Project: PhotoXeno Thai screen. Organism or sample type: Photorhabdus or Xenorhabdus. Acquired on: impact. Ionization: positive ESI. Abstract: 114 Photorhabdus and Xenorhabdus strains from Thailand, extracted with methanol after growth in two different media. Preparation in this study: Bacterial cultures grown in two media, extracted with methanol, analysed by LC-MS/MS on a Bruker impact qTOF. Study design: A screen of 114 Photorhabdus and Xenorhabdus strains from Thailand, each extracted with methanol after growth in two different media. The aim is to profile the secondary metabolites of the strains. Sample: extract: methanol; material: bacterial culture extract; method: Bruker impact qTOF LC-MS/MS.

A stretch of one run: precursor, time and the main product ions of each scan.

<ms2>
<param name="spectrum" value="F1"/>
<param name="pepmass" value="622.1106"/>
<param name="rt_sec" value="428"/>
<mass_to_charge>309.1907 265.1646 254.1423 243.1510 232.1296 221.1383 210.1165 199.1251 190.1198 188.1030 177.1119 168.1070 166.0899 155.0984 146.0931 144.0763 134.0888 133.0853 131.0696 124.0798 117.0904 102.0665</mass_to_charge>
<abundance>9 14 6 15 6 33 10 27 8 10 62 14 11 35 31 11 7 100 5 43 6 38</abundance>
</ms2>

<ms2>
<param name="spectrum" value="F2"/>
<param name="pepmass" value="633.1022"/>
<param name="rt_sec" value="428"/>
<mass_to_charge>633.1053 309.1898 265.1640 254.1422 243.1514 232.1298 221.1384 210.1161 199.1253 190.1199 188.1034 177.1121 168.1066 166.0899 155.0985 146.0929 144.0764 133.0854 131.0696 124.0800 117.0898 102.0665</mass_to_charge>
<abundance>13 6 14 8 14 9 31 10 19 6 18 60 12 15 28 28 15 100 7 39 8 32</abundance>
</ms2>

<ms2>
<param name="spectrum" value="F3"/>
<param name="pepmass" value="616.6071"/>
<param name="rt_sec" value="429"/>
<mass_to_charge>321.1284 320.1257 309.1895 265.1651 254.1427 243.1510 232.1289 221.1383 212.1337 210.1156 199.1253 190.1196 188.1024 177.1121 168.1064 166.0898 155.0988 146.0929 144.0765 133.0852 124.0798 102.0665</mass_to_charge>
<abundance>15 72 7 15 12 18 11 40 7 17 22 7 21 71 19 33 38 33 19 100 39 42</abundance>
</ms2>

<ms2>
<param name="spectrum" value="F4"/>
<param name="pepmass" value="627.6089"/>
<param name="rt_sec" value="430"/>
<mass_to_charge>453.3439 326.2437 309.1887 265.1647 254.1424 243.1500 232.1299 221.1379 210.1160 199.1249 190.1193 188.1029 177.1122 168.1068 166.0902 155.0984 146.0929 144.0759 133.0853 131.0697 124.0798 102.0664</mass_to_charge>
<abundance>15 21 6 17 8 15 12 29 14 19 8 17 62 18 20 26 27 21 100 6 37 35</abundance>
</ms2>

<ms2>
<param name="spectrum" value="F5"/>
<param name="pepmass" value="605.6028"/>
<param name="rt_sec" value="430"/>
<mass_to_charge>517.3702 516.8691 441.3344 440.3299 329.2510 328.2502 327.2471 326.2434 243.1517 232.1299 221.1393 188.1034 177.1124 168.1071 166.0893 155.0982 146.0933 146.0265 133.0853 124.0800 117.0905 102.0663</mass_to_charge>
<abundance>11 13 37 20 17 80 100 53 11 12 17 11 47 13 17 25 32 13 66 34 12 26</abundance>
</ms2>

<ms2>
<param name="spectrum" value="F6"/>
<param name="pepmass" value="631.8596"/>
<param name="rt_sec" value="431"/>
<mass_to_charge>607.8859 326.2438 309.1931 279.8398 265.1648 243.1519 221.1381 212.1319 199.1252 190.1203 188.1028 177.1120 168.1068 166.0906 155.0988 146.0934 144.0767 133.0852 131.0699 124.0800 117.0902 102.0665</mass_to_charge>
<abundance>7 13 7 6 19 15 36 6 25 11 8 60 16 8 36 28 9 100 11 36 8 34</abundance>
</ms2>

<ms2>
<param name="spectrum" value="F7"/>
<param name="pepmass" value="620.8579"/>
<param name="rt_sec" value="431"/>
<mass_to_charge>321.1269 320.1250 265.1650 243.1517 221.1381 210.1166 199.1249 190.1209 188.1028 177.1122 175.0966 168.1075 166.0902 155.0985 146.0931 146.0266 144.0755 134.0896 133.0854 124.0798 117.0899 102.0665</mass_to_charge>
<abundance>14 60 14 26 34 9 22 9 10 67 9 23 17 42 23 8 14 8 100 43 16 37</abundance>
</ms2>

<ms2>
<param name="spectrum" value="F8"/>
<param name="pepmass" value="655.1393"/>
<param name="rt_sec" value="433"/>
<mass_to_charge>439.3271 353.2191 326.2433 309.1909 265.1644 243.1513 221.1382 199.1249 190.1199 188.1017 177.1120 175.0968 168.1063 166.0899 155.0983 146.0930 144.0757 133.0853 131.0697 124.0797 117.0892 102.0666</mass_to_charge>
<abundance>9 5 25 8 14 17 33 28 9 6 67 6 18 9 36 25 11 100 6 42 7 26</abundance>
</ms2>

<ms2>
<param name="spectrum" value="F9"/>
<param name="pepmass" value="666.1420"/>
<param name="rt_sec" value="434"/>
<mass_to_charge>326.2429 309.1910 265.1650 243.1513 221.1380 210.1162 199.1252 190.1198 188.1028 177.1120 175.0956 168.1073 166.0905 155.0984 146.0933 144.0769 134.0886 133.0851 131.0692 124.0800 117.0900 102.0666</mass_to_charge>
<abundance>9 10 17 19 37 6 27 11 9 61 6 17 6 29 31 5 7 100 6 39 8 35</abundance>
</ms2>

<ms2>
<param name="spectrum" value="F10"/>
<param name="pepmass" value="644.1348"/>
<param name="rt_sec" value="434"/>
<mass_to_charge>467.3594 439.3290 354.2735 326.2432 287.1755 265.1646 243.1509 234.1446 232.1305 221.1386 210.1168 199.1254 177.1118 168.1075 166.0896 155.0985 146.0937 133.0857 124.0799 117.0907 111.0717 102.0662</mass_to_charge>
<abundance>19 19 19 32 14 29 26 10 18 44 11 33 79 16 16 41 37 100 63 10 11 52</abundance>
</ms2>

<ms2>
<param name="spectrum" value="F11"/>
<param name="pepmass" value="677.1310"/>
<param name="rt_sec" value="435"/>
<mass_to_charge>353.2177 326.2437 309.1904 287.1766 265.1645 243.1521 221.1382 212.1330 199.1247 190.1197 178.1147 177.1122 175.0955 168.1069 166.0897 155.0989 146.0931 144.0772 133.0854 124.0799 117.0900 102.0665</mass_to_charge>
<abundance>6 8 9 6 19 22 36 7 29 10 6 71 9 20 11 26 29 9 100 36 11 37</abundance>
</ms2>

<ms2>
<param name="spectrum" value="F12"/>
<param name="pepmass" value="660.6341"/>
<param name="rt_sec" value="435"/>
<mass_to_charge>439.3300 327.2451 326.2435 265.1635 243.1510 232.1284 221.1382 212.1331 199.1244 190.1203 188.1002 177.1124 168.1073 166.0884 155.0986 146.0935 144.0761 134.0886 133.0854 124.0793 117.0897 102.0666</mass_to_charge>
<abundance>15 9 58 21 21 8 42 7 18 7 12 68 27 9 46 54 11 9 100 47 16 29</abundance>
</ms2>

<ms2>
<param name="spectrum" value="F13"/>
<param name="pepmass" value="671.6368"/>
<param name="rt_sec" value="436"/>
<mass_to_charge>439.3289 327.2470 326.2438 309.1903 265.1643 243.1514 221.1376 199.1252 190.1207 188.1046 177.1117 168.1072 166.0896 155.0988 146.0939 144.0773 133.0855 131.0695 124.0807 117.0904 113.0576 102.0661</mass_to_charge>
<abundance>15 7 37 8 19 21 29 29 8 14 58 28 7 24 30 7 100 7 37 9 7 33</abundance>
</ms2>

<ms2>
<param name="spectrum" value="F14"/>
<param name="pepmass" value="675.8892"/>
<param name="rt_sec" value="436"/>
<mass_to_charge>439.3261 327.2477 326.2428 309.1901 265.1647 243.1505 232.1299 221.1391 212.1334 199.1261 188.1035 177.1124 175.0948 168.1069 166.0886 155.0982 146.0934 133.0857 131.0708 124.0792 117.0899 102.0665</mass_to_charge>
<abundance>13 7 34 9 20 19 7 46 6 22 9 69 6 11 10 25 40 100 8 54 8 40</abundance>
</ms2>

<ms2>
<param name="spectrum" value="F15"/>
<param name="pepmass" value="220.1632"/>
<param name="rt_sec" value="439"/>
<mass_to_charge>203.0784 196.1594 193.0979 192.0924 191.0864 185.1636 182.1178 178.1233 170.0974 164.9396 155.1241 150.1292 146.0645 144.0449 134.9536 122.0939 121.1028 115.0513 114.0899 113.0216 105.0689 101.9506</mass_to_charge>
<abundance>10 9 17 80 100 53 18 10 11 9 9 23 12 18 12 21 11 11 38 9 57 14</abundance>
</ms2>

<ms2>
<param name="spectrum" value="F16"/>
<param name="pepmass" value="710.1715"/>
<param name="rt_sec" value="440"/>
<mass_to_charge>439.3294 327.2462 326.2435 309.1938 265.1657 254.1449 243.1492 221.1382 212.1345 210.1163 199.1252 188.1026 177.1125 168.1077 166.0902 155.0984 146.0937 144.0766 133.0852 124.0800 117.0901 102.0667</mass_to_charge>
<abundance>9 8 33 10 22 10 13 35 10 16 17 16 75 14 17 28 15 13 100 48 11 35</abundance>
</ms2>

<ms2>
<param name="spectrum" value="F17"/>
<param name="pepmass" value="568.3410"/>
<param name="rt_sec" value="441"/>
<mass_to_charge>565.9818 309.1906 265.1647 254.1412 243.1526 232.1309 221.1384 210.1167 199.1250 190.1206 188.1033 177.1122 168.1067 166.0900 155.0990 146.0932 144.0752 133.0852 131.0691 124.0800 117.0908 102.0664</mass_to_charge>
<abundance>6 5 10 7 13 8 24 8 21 5 13 56 13 11 23 27 11 100 6 59 7 41</abundance>
</ms2>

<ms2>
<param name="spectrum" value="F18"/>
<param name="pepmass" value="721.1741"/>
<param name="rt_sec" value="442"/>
<mass_to_charge>552.4109 439.3286 326.2436 309.1935 265.1653 243.1513 232.1288 221.1399 213.1593 210.1173 199.1254 188.1028 177.1118 168.1056 166.0896 155.0993 146.0931 144.0766 142.0853 133.0858 124.0801 102.0672</mass_to_charge>
<abundance>54 65 100 7 7 13 7 12 6 8 7 7 28 7 14 10 13 7 6 43 9 12</abundance>
</ms2>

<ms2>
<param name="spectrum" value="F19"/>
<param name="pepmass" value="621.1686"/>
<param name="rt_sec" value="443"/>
<mass_to_charge>309.1900 265.1646 243.1513 232.1297 221.1379 210.1160 199.1252 190.1201 188.1031 177.1121 175.0965 168.1070 166.0898 155.0984 146.0932 144.0763 134.0888 133.0853 131.0698 124.0798 117.0901 102.0665</mass_to_charge>
<abundance>7 14 16 8 30 9 19 10 13 57 5 18 15 31 38 11 6 100 6 53 8 38</abundance>
</ms2>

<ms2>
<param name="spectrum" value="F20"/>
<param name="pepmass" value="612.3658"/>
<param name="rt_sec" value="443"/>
<mass_to_charge>610.3394 453.3425 341.2614 340.2596 265.1645 243.1517 232.1294 221.1385 210.1163 199.1250 190.1197 188.1026 177.1121 168.1065 166.0899 155.0986 146.0933 144.0763 133.0852 124.0798 117.0905 102.0666</mass_to_charge>
<abundance>9 10 8 36 14 16 8 30 10 23 12 11 64 16 11 31 39 10 100 50 8 41</abundance>
</ms2>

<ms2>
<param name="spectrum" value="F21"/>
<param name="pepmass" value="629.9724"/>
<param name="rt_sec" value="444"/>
<mass_to_charge>309.1908 265.1644 254.1424 243.1515 232.1295 221.1383 210.1163 199.1249 190.1199 188.1031 177.1121 168.1070 166.0899 155.0987 146.0934 144.0765 134.0888 133.0853 131.0692 124.0800 117.0901 102.0664</mass_to_charge>
<abundance>6 14 7 14 8 32 8 21 9 14 62 15 15 30 35 14 5 100 7 51 8 46</abundance>
</ms2>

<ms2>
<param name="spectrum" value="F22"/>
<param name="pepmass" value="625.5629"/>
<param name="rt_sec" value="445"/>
<mass_to_charge>309.1907 265.1648 243.1512 232.1297 221.1385 212.1335 210.1165 199.1256 190.1199 188.1032 177.1122 168.1066 166.0905 155.0986 146.0930 144.0761 134.0884 133.0854 131.0694 124.0799 117.0901 102.0663</mass_to_charge>
<abundance>7 12 14 6 32 6 7 25 8 11 55 19 13 31 33 13 5 100 7 51 8 38</abundance>
</ms2>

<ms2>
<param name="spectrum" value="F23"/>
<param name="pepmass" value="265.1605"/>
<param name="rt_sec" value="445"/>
<mass_to_charge>220.1113 220.0870 219.0826 203.0829 202.0803 193.0973 192.0924 191.1178 191.0855 151.0849 134.9564 131.0486 130.0855 130.0628 129.1020 115.0530 110.0583 105.0321 103.0530 97.9679 95.0851 95.0481</mass_to_charge>
<abundance>20 38 21 24 21 21 57 32 56 41 24 69 20 28 100 21 22 26 65 34 24 28</abundance>
</ms2>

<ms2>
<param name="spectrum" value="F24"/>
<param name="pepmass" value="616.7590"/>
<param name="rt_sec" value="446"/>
<mass_to_charge>454.3468 453.3435 342.2649 341.2621 340.2596 265.1645 243.1521 221.1383 210.1159 199.1261 190.1197 188.1033 177.1125 168.1065 166.0902 155.0986 146.0931 144.0770 133.0852 124.0796 102.0665 100.1106</mass_to_charge>
<abundance>10 30 4 28 100 5 4 9 4 8 4 6 25 6 8 10 14 8 42 20 16 13</abundance>
</ms2>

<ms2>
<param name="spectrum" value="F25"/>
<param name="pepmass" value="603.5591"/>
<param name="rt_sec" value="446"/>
<mass_to_charge>309.1913 276.1566 265.1655 254.1432 243.1501 232.1293 221.1392 210.1163 199.1254 190.1206 188.1022 177.1122 168.1072 166.0904 155.0987 146.0939 144.0773 134.0883 133.0852 124.0801 117.0899 102.0666</mass_to_charge>
<abundance>6 6 14 6 11 9 25 19 24 10 17 71 24 22 33 37 16 9 100 54 8 45</abundance>
</ms2>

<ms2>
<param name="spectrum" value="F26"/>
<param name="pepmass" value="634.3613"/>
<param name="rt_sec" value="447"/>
<mass_to_charge>309.1909 276.1560 265.1645 243.1512 232.1298 221.1384 212.1330 210.1166 199.1247 190.1208 188.1031 177.1120 168.1071 166.0895 155.0985 146.0927 144.0762 133.0853 131.0693 124.0798 117.0902 102.0661</mass_to_charge>
<abundance>9 9 15 14 12 37 6 11 26 10 15 58 18 22 34 38 16 100 8 45 9 34</abundance>
</ms2>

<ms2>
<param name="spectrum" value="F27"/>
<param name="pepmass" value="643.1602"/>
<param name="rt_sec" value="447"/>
<mass_to_charge>309.1899 265.1646 254.1430 243.1517 232.1291 221.1381 210.1162 199.1255 190.1202 188.1030 177.1124 168.1069 166.0900 155.0985 146.0931 144.0764 134.0889 133.0855 131.0710 124.0800 117.0898 102.0665</mass_to_charge>
<abundance>7 17 9 17 12 33 11 27 13 17 62 23 23 33 40 16 8 100 9 52 13 42</abundance>
</ms2>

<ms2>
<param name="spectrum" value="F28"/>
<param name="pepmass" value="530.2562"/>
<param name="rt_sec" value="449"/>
<mass_to_charge>413.1822 369.0579 221.1379 199.1256 190.1197 188.1031 180.1014 177.1120 174.0556 168.1056 166.0890 155.0991 147.1119 146.0930 144.0779 134.0884 133.0852 131.0676 129.1010 124.0797 117.0910 102.0667</mass_to_charge>
<abundance>5 13 6 7 6 11 8 41 9 10 8 22 5 36 8 10 100 8 7 95 11 88</abundance>
</ms2>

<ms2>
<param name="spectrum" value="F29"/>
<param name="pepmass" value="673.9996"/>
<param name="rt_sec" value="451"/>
<mass_to_charge>441.3065 309.1920 265.1640 254.1431 243.1502 232.1293 221.1377 210.1164 199.1260 190.1201 188.1026 177.1122 168.1064 166.0901 155.0986 146.0933 144.0765 133.0855 131.0696 124.0800 117.0901 102.0666</mass_to_charge>
<abundance>9 11 10 10 18 11 36 13 19 10 23 57 26 26 24 54 24 100 10 48 10 38</abundance>
</ms2>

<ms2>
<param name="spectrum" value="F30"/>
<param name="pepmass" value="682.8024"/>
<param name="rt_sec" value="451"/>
<mass_to_charge>309.1890 265.1651 254.1436 243.1517 232.1306 221.1381 210.1158 199.1246 190.1201 188.1029 177.1119 175.0963 168.1069 166.0905 155.0986 146.0928 144.0761 133.0851 131.0695 124.0796 117.0904 102.0662</mass_to_charge>
<abundance>8 14 7 13 8 26 16 19 10 13 64 6 17 14 19 31 18 100 9 43 13 33</abundance>
</ms2>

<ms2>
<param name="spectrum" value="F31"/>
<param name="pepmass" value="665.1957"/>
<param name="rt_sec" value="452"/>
<mass_to_charge>367.1343 265.1651 254.1417 243.1514 232.1292 221.1386 210.1162 199.1248 190.1207 188.1029 178.1150 177.1123 168.1078 166.0897 155.0986 146.0931 144.0762 133.0854 131.0701 124.0801 117.0905 102.0667</mass_to_charge>
<abundance>10 9 7 20 9 27 8 21 12 18 11 63 19 18 35 37 13 100 7 57 19 33</abundance>
</ms2>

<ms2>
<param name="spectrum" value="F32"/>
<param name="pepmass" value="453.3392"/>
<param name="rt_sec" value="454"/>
<mass_to_charge>453.3425 341.2625 340.2594 282.2421 241.1934 228.1775 227.1757 213.1595 211.1513 210.1484 199.1804 197.1357 196.1332 185.1642 147.1122 144.0423 142.0851 130.0853 129.1010 114.0902 101.1138 100.1110</mass_to_charge>
<abundance>27 8 40 5 3 2 13 6 3 35 12 4 27 8 10 2 4 3 3 6 9 100</abundance>
</ms2>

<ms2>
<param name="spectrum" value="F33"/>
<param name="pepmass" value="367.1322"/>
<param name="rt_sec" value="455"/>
<mass_to_charge>367.1366 340.2575 282.1015 281.0989 277.1434 276.1373 220.1685 210.1495 209.1284 196.0640 195.0626 179.0856 175.0877 157.1367 157.0768 144.0452 129.1009 118.0650 109.0249 105.0328 101.1063 100.1104</mass_to_charge>
<abundance>100 5 6 92 5 10 4 3 4 6 68 5 6 4 7 5 14 7 7 12 3 21</abundance>
</ms2>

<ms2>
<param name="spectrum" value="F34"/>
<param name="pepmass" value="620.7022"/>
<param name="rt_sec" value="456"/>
<mass_to_charge>265.1651 243.1506 232.1297 221.1381 212.1323 210.1163 199.1251 190.1193 188.1034 177.1121 175.0971 168.1077 166.0900 155.0984 146.0936 144.0764 134.0882 133.0853 131.0696 124.0799 117.0905 102.0665</mass_to_charge>
<abundance>11 13 6 24 8 6 18 11 11 59 6 27 16 33 43 16 6 100 8 52 12 42</abundance>
</ms2>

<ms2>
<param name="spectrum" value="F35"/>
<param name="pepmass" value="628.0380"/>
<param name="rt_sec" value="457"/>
<mass_to_charge>276.1564 265.1647 254.1415 243.1507 232.1288 221.1385 210.1169 199.1255 190.1198 188.1028 178.1159 177.1121 168.1070 166.0909 155.0987 146.0932 144.0766 133.0852 131.0695 124.0799 117.0896 102.0662</mass_to_charge>
<abundance>6 19 10 9 10 29 8 16 8 8 7 56 17 14 29 42 16 100 9 47 11 42</abundance>
</ms2>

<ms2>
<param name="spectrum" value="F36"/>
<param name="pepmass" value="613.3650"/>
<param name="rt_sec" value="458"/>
<mass_to_charge>453.3440 326.2419 309.1922 265.1637 243.1522 235.7935 232.1295 221.1386 210.1158 199.1244 190.1195 188.1029 177.1123 168.1064 166.0902 155.0981 146.0935 144.0767 133.0853 124.0799 117.0896 102.0665</mass_to_charge>
<abundance>4 8 5 13 6 5 7 24 11 16 9 12 54 17 18 28 36 12 100 49 9 44</abundance>
</ms2>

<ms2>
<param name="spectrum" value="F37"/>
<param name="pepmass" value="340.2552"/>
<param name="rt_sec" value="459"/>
<mass_to_charge>213.1600 199.1798 185.1640 145.0774 145.0470 144.0442 135.0257 134.9544 130.0656 129.1013 128.1074 128.0704 121.0093 120.0791 116.0497 114.0900 101.1140 100.1110 100.0742</mass_to_charge>
<abundance>5 6 18 2 3 28 3 2 6 9 3 2 2 2 2 5 9 100 5</abundance>
</ms2>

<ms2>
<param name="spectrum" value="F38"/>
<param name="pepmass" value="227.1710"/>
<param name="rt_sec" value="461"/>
<mass_to_charge>203.0854 202.0778 200.1251 192.0893 191.0866 191.0000 182.0938 181.0825 180.1339 156.0797 155.0810 142.0687 139.0327 135.9257 134.9821 134.0130 125.0688 115.0547 108.0135 105.0696 100.1095 95.0842</mass_to_charge>
<abundance>60 100 16 17 27 25 17 30 18 20 16 16 17 17 16 18 19 30 20 19 24 40</abundance>
</ms2>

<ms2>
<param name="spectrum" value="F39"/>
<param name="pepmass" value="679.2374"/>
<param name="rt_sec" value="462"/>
<mass_to_charge>326.2434 309.1888 265.1641 243.1506 221.1396 212.1339 210.1162 199.1254 190.1201 188.1039 177.1124 168.1069 166.0905 155.0991 146.0925 144.0758 134.0888 133.0854 131.0700 124.0801 117.0895 102.0666</mass_to_charge>
<abundance>5 5 15 15 26 5 12 19 9 19 52 21 16 27 29 13 7 100 8 41 11 35</abundance>
</ms2>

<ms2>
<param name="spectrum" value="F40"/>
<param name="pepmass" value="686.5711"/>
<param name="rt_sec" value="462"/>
<mass_to_charge>326.2423 265.1641 254.1423 243.1497 232.1290 221.1387 212.1340 210.1171 199.1249 190.1202 188.1037 177.1119 168.1072 166.0900 155.0986 146.0933 144.0760 134.0896 133.0854 124.0801 117.0906 102.0666</mass_to_charge>
<abundance>10 9 13 11 14 26 7 8 19 12 19 55 19 21 24 37 9 6 100 52 12 39</abundance>
</ms2>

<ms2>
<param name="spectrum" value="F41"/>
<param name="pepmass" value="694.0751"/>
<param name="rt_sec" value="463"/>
<mass_to_charge>326.2444 310.2117 232.1291 221.1373 210.1152 190.1190 188.1046 177.1119 168.1068 166.0900 155.0988 146.0925 144.0765 134.0875 133.0852 131.0708 124.0803 117.0905 115.0742 111.0713 102.0667 100.1106</mass_to_charge>
<abundance>4 6 13 6 8 7 13 54 13 22 15 33 23 7 100 6 44 12 7 7 62 6</abundance>
</ms2>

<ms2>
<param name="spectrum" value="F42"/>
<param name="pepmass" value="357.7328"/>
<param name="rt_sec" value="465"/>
<mass_to_charge>328.2508 327.2469 326.2445 277.2086 276.7101 275.1945 274.1914 221.1704 220.1674 220.0909 213.1601 197.1376 196.1335 185.1645 161.1073 150.1292 145.0827 144.0805 142.0869 129.1013 120.0797 114.0902</mass_to_charge>
<abundance>4 18 100 11 25 5 20 4 52 4 25 4 37 18 9 32 8 76 8 7 4 13</abundance>
</ms2>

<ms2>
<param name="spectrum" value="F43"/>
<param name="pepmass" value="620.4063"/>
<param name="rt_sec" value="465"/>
<mass_to_charge>620.4107 566.3795 536.3666 255.1336 232.1291 225.1239 221.1389 199.1262 190.1196 188.1030 177.1118 168.1080 166.0897 155.0992 146.0933 144.0764 133.0853 131.0699 124.0798 117.0908 110.0599 102.0666</mass_to_charge>
<abundance>16 9 10 10 5 10 8 6 5 8 34 11 9 14 30 18 100 5 60 11 5 67</abundance>
</ms2>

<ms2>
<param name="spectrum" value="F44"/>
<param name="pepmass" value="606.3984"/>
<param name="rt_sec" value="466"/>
<mass_to_charge>485.3148 373.2321 372.2318 259.1475 245.1319 231.1532 221.1383 217.1362 188.1025 177.1123 168.1067 166.0900 155.0982 146.0934 144.0759 142.0857 133.0852 124.0801 118.0678 114.0904 102.0664 100.1113</mass_to_charge>
<abundance>15 8 36 7 8 6 7 9 11 35 9 12 12 32 14 31 100 62 19 19 86 29</abundance>
</ms2>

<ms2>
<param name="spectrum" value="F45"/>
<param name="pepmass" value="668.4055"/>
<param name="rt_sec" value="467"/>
<mass_to_charge>668.4106 614.3809 326.2442 255.1328 225.1236 221.1393 210.1155 199.1250 188.1037 177.1124 168.1070 166.0903 155.0987 146.0933 144.0765 134.0888 133.0856 131.0694 124.0801 117.0904 111.0716 102.0666</mass_to_charge>
<abundance>9 10 7 6 7 9 6 6 11 37 12 16 17 26 17 6 100 7 51 11 7 51</abundance>
</ms2>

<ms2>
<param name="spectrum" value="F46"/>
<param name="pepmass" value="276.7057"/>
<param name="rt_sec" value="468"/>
<mass_to_charge>263.1067 262.0359 235.1128 234.0411 232.0429 231.0804 221.0935 220.0882 219.0797 205.1008 204.0936 203.0856 202.0771 192.0933 191.0860 190.0802 142.0399 129.1015 115.0561</mass_to_charge>
<abundance>3 3 9 2 5 3 3 100 4 15 6 13 3 40 6 2 2 3 2</abundance>
</ms2>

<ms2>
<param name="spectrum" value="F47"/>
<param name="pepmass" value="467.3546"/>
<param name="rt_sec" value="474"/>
<mass_to_charge>467.3565 354.2722 340.2604 326.2448 296.2591 235.1814 227.1755 225.1659 224.1662 220.1671 213.1595 210.1493 199.1803 185.1646 184.9989 147.1133 142.0878 130.0854 129.1021 124.0800 110.0595 100.1105</mass_to_charge>
<abundance>23 23 26 6 22 9 15 12 22 13 16 44 12 14 8 39 10 26 18 8 6 100</abundance>
</ms2>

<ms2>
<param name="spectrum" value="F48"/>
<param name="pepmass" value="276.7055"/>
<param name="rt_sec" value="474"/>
<mass_to_charge>263.1068 235.1114 230.0960 221.0944 220.1673 220.0881 213.1599 205.1016 204.0929 203.0869 202.0763 196.1324 192.0938 191.0861 190.0769 186.1693 185.1650 182.1184 150.1291 142.0855 142.0403 114.0906</mass_to_charge>
<abundance>4 17 3 4 4 100 25 17 5 13 3 13 31 5 3 3 26 4 51 4 3 22</abundance>
</ms2>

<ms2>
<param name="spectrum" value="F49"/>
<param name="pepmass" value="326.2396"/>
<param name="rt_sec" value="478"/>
<mass_to_charge>271.0352 265.0508 249.0879 233.1659 213.1594 190.9742 186.1686 185.1646 152.9458 150.0910 144.0471 143.0368 142.0860 131.0689 130.0646 129.1008 125.0254 119.0852 116.9666 114.0911 100.9996 100.0750</mass_to_charge>
<abundance>10 19 35 11 30 11 12 100 15 11 10 11 15 11 20 10 14 9 10 53 10 27</abundance>
</ms2>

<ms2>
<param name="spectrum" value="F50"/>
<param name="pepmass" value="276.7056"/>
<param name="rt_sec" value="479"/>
<mass_to_charge>263.1075 235.1109 231.0800 221.0946 220.0883 213.1586 205.1021 204.0925 203.0856 202.0773 197.1297 196.1331 192.0927 191.0861 190.0778 186.1658 185.1654 182.1185 150.1291 129.0689 115.0540 114.0899</mass_to_charge>
<abundance>4 17 3 3 100 8 17 3 15 5 3 5 33 5 4 3 11 4 19 3 2 8</abundance>
</ms2>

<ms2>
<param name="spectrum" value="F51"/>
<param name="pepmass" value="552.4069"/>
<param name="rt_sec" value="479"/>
<mass_to_charge>552.4085 439.3302 327.2479 326.2445 221.1384 213.1593 197.1360 196.1333 185.1637 177.1125 175.0982 166.0902 155.0984 146.0938 144.0772 142.0849 134.0881 133.0850 124.0799 117.0902 111.0723 102.0662</mass_to_charge>
<abundance>14 14 11 47 9 11 5 46 9 29 5 13 16 31 17 12 4 100 78 13 8 72</abundance>
</ms2>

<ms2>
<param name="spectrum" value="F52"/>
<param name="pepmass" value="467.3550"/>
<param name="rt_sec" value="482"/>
<mass_to_charge>326.2473 324.2514 297.2657 296.2587 278.2501 275.1203 264.1033 246.1811 245.0791 224.1636 197.1286 196.1319 176.0705 147.1119 144.0435 133.0860 131.0898 130.0853 129.1026 114.0899 102.0660 100.1119</mass_to_charge>
<abundance>7 11 6 57 10 12 14 7 24 7 7 7 9 100 17 10 7 55 42 8 17 7</abundance>
</ms2>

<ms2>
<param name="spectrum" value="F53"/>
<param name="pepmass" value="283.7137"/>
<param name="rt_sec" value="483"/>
<mass_to_charge>269.0732 254.0497 235.1105 228.2317 221.0921 220.0880 219.0809 210.0891 205.0994 204.0921 203.0847 202.0776 193.0956 192.0927 191.0854 190.0764 189.0689 165.0701 155.0615 142.0412 115.0537 105.0325</mass_to_charge>
<abundance>6 4 8 33 14 100 6 4 16 12 24 15 15 98 57 7 4 8 4 4 5 5</abundance>
</ms2>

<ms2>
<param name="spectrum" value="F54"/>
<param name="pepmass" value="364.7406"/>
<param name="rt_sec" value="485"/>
<mass_to_charge>326.2435 297.1227 269.1275 251.1177 225.1393 220.1689 213.1618 210.1465 209.0706 204.1377 197.1362 196.1329 185.1658 181.0759 150.1297 145.0833 144.0804 142.0862 129.1020 120.9649 114.0908 100.1110</mass_to_charge>
<abundance>37 7 17 24 9 7 15 13 28 19 6 18 20 10 14 6 62 8 16 10 26 100</abundance>
</ms2>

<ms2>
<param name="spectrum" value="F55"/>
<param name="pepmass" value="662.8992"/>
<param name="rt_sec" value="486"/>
<mass_to_charge>232.1285 221.1377 210.1153 199.1250 190.1193 188.1031 177.1122 168.1064 166.0900 155.0982 146.0932 144.0765 134.0887 133.0852 131.0691 124.0798 117.0904 115.0748 113.0592 111.0709 102.0665 99.0795</mass_to_charge>
<abundance>4 9 5 7 6 11 39 12 17 16 35 21 5 100 7 55 15 5 5 6 61 6</abundance>
</ms2>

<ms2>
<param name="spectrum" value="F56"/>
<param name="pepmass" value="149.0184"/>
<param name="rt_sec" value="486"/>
<mass_to_charge>149.0192 143.0011 134.9211 134.0475 132.0799 131.0568 129.0600 128.9591 128.0630 126.0219 122.9877 121.0777 118.0615 115.9819 111.0894 103.9272 103.0528 101.0578 100.0751 99.0093 96.9964 95.9392</mass_to_charge>
<abundance>8 8 9 8 7 13 10 10 9 14 7 11 16 13 6 11 100 20 8 24 13 10</abundance>
</ms2>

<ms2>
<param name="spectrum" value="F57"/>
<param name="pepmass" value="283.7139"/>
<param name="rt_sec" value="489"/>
<mass_to_charge>236.1143 235.1109 231.0820 227.1762 221.0919 220.0883 213.1580 206.1055 205.1011 204.0916 203.0855 202.0763 193.0956 192.0923 191.0844 190.0766 185.1648 157.1369 115.0539 100.1110</mass_to_charge>
<abundance>3 14 3 2 19 100 3 3 16 6 13 3 7 31 7 5 4 5 2 19</abundance>
</ms2>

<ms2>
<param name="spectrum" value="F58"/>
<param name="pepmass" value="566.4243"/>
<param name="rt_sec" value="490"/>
<mass_to_charge>566.4257 563.3756 453.3424 341.2610 340.2594 221.1385 213.1595 196.1331 188.1031 177.1123 168.1074 166.0899 155.0990 146.0934 144.0765 142.0851 134.0883 133.0853 124.0795 117.0902 102.0663 100.1106</mass_to_charge>
<abundance>19 6 17 9 50 8 8 42 11 32 11 14 12 32 18 11 6 100 77 11 75 30</abundance>
</ms2>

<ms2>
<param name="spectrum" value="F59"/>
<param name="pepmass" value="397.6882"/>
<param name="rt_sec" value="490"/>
<mass_to_charge>397.6940 376.6916 341.6520 341.1485 340.2613 332.1458 319.1350 318.1460 258.1818 238.1232 213.1599 210.1503 199.0383 181.0283 170.0583 131.0680 130.0641 129.1003 121.0816 120.0803 114.0909 100.1113</mass_to_charge>
<abundance>58 9 13 52 12 11 13 17 9 9 10 9 8 11 8 15 81 13 10 100 13 43</abundance>
</ms2>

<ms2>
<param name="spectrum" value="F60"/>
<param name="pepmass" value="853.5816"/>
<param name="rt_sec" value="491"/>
<mass_to_charge>680.5096 679.5104 567.4274 566.4258 454.3469 453.3432 440.3315 439.3274 341.2629 340.2597 327.2464 326.2827 326.2440 227.1745 213.1601 210.1495 196.1333 177.1115 142.0854 133.0856 124.0811 100.1108</mass_to_charge>
<abundance>7 20 11 22 12 52 8 19 17 79 17 5 100 15 16 18 15 9 10 28 11 11</abundance>
</ms2>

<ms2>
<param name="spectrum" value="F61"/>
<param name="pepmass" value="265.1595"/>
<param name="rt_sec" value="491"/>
<mass_to_charge>221.0945 220.1112 219.0997 205.1014 203.0881 202.0776 193.1010 192.0935 191.0848 190.0778 178.0781 131.0487 120.0787 118.0662 117.0692 116.0507 115.0537 106.0663 105.0502 105.0313 103.0524 97.9683</mass_to_charge>
<abundance>28 66 16 60 82 38 28 61 39 41 21 19 16 24 62 24 100 17 16 18 20 16</abundance>
</ms2>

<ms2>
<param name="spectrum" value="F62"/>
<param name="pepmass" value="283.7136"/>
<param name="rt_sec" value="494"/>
<mass_to_charge>267.1125 263.1055 235.1108 231.0813 221.0913 220.0881 213.1595 210.1498 206.1040 205.1009 204.0913 203.0854 193.0978 192.0935 191.0844 190.0780 185.1637 157.1370 150.1293 142.0404 114.0909 100.1108</mass_to_charge>
<abundance>8 3 11 4 21 100 5 3 5 18 5 13 6 33 7 3 6 3 6 4 9 31</abundance>
</ms2>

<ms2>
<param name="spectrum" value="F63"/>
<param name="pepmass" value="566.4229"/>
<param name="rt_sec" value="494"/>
<mass_to_charge>566.4271 453.3418 340.2616 327.2475 326.2440 221.1368 213.1597 210.1487 196.1326 188.1032 185.1638 177.1123 168.1070 166.0894 155.0986 146.0934 144.0757 133.0853 131.0693 124.0800 117.0910 102.0664</mass_to_charge>
<abundance>19 11 10 7 61 5 13 46 13 5 5 31 7 11 15 29 13 100 5 65 10 75</abundance>
</ms2>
